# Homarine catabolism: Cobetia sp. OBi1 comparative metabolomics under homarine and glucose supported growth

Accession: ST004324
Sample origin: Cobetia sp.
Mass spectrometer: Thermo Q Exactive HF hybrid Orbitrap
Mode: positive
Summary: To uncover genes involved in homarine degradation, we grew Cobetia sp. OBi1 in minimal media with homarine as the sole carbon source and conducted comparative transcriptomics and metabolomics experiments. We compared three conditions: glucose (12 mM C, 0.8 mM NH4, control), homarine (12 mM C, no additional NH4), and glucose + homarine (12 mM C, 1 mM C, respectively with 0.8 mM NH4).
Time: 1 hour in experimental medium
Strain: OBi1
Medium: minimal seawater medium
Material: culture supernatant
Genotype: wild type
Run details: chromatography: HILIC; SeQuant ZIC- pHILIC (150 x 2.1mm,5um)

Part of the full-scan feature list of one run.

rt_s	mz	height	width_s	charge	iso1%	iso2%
621	316.189	3.3e4	101	-	-	-
621	159.031	3.0e4	64	-	-	-
621	352.909	2.6e4	43	-	-	-
621	100.025	2.0e4	10	-	-	-
621	286.249	2.0e4	67	-	-	-
622	177.087	2.2e4	27	-	-	-
622	197.017	1.9e4	17	-	-	-
623	173.129	4.1e4	19	-	-	-
624	335.979	2.4e4	28	-	-	-
624	356.881	2.3e4	58	-	-	-
624	151.087	1.8e4	33	-	-	-
626	216.114	2.5e4	17	-	-	-
626	100.040	2.0e4	24	-	-	-
626	259.951	1.8e4	8	-	-	-
628	176.034	2.2e4	13	-	-	-
629	203.139	1.2e5	16	1	11	-
629	194.045	9.8e4	17	-	-	-
630	230.917	1.8e4	11	-	-	-
631	181.011	2.8e4	13	-	-	-
631	299.044	2.0e4	61	-	-	-
631	314.147	1.9e4	43	-	-	-
631	137.071	1.9e4	24	-	-	-
631	287.034	1.8e4	6	-	-	-
632	133.064	2.4e4	54	-	-	-
632	225.087	2.1e4	16	-	-	-
633	210.998	4.9e4	13	-	-	-
633	294.973	2.1e4	37	-	-	-
634	158.077	1.6e5	45	-	-	-
634	60.058	1.6e5	12	-	-	-
634	246.243	1.8e4	16	-	-	-
635	75.101	1.6e5	34	-	-	-
635	126.055	2.0e4	27	-	-	-
635	96.958	1.8e4	9	-	-	-
636	212.212	1.8e4	8	-	-	-
637	335.979	2.6e4	56	-	-	-
638	171.051	5.0e4	14	-	-	-
638	125.043	4.9e4	17	-	-	-
638	323.057	2.6e4	35	-	-	-
639	156.077	1.9e5	52	-	-	-
639	261.121	5.2e4	151	-	-	-
639	140.057	4.4e4	78	-	-	-
639	132.066	3.3e4	17	-	-	-
639	232.061	2.6e4	21	-	-	-
639	215.089	2.5e4	9	-	-	-
639	138.103	2.3e4	10	-	-	-
639	331.173	2.0e4	14	-	-	-
639	242.105	2.0e4	20	-	-	-
639	230.085	1.9e4	68	-	-	-
640	238.123	2.8e4	16	-	-	-
641	110.072	1.4e5	194	-	-	-
641	133.061	5.0e4	19	-	-	-
641	131.082	4.8e4	28	-	-	-
641	137.038	4.3e4	12	-	-	-
642	134.101	7.6e4	14	-	-	-
642	112.072	4.1e4	39	-	-	-
642	536.166	2.5e4	20	-	-	-
643	161.092	1.6e5	15	-	-	-
643	144.066	9.3e4	16	-	-	-
643	343.055	9.2e4	13	-	-	-
643	197.097	6.8e4	14	-	-	-
643	179.056	3.5e4	38	-	-	-
643	213.074	3.3e4	15	-	-	-
643	241.111	3.3e4	23	-	-	-
643	452.881	2.0e4	28	-	-	-
643	71.050	1.9e4	59	-	-	-
644	155.043	2.3e4	15	-	-	-
644	499.188	2.1e4	7	-	-	-
644	260.056	2.1e4	19	-	-	-
645	97.065	2.0e4	17	-	-	-
645	191.111	2.0e4	9	-	-	-
645	158.081	1.8e4	45	-	-	-
646	148.080	1.2e5	18	-	-	-
646	68.050	1.8e4	14	-	-	-
646	169.059	1.4e5	14	-	-	-
646	94.042	3.5e4	33	-	-	-
646	385.175	3.2e4	11	-	-	-
646	137.038	2.9e4	6	-	-	-
646	191.041	2.8e4	13	-	-	-
646	95.044	2.2e4	47	-	-	-
646	94.071	1.9e4	12	-	-	-
647	60.058	1.6e5	9	-	-	-
647	179.064	2.3e4	34	-	-	-
647	144.102	1.9e4	30	-	-	-
649	171.077	8.4e4	16	-	-	-
650	120.066	8.7e4	20	-	-	-
650	391.012	2.3e4	15	-	-	-
650	148.074	2.3e4	15	-	-	-
650	85.040	2.0e4	4	-	-	-
650	244.264	1.9e4	6	-	-	-
651	131.054	7.4e4	16	-	-	-
651	140.037	2.2e4	36	-	-	-
651	294.973	1.9e4	15	-	-	-
652	259.033	3.2e4	17	-	-	-
652	139.087	1.8e4	20	-	-	-
653	474.998	3.4e4	11	-	-	-
654	71.061	1.6e5	15	-	-	-
654	453.016	1.0e5	16	-	-	-
654	591.155	3.3e4	13	-	-	-
654	65.027	2.6e4	23	-	-	-
654	415.018	2.0e4	15	-	-	-
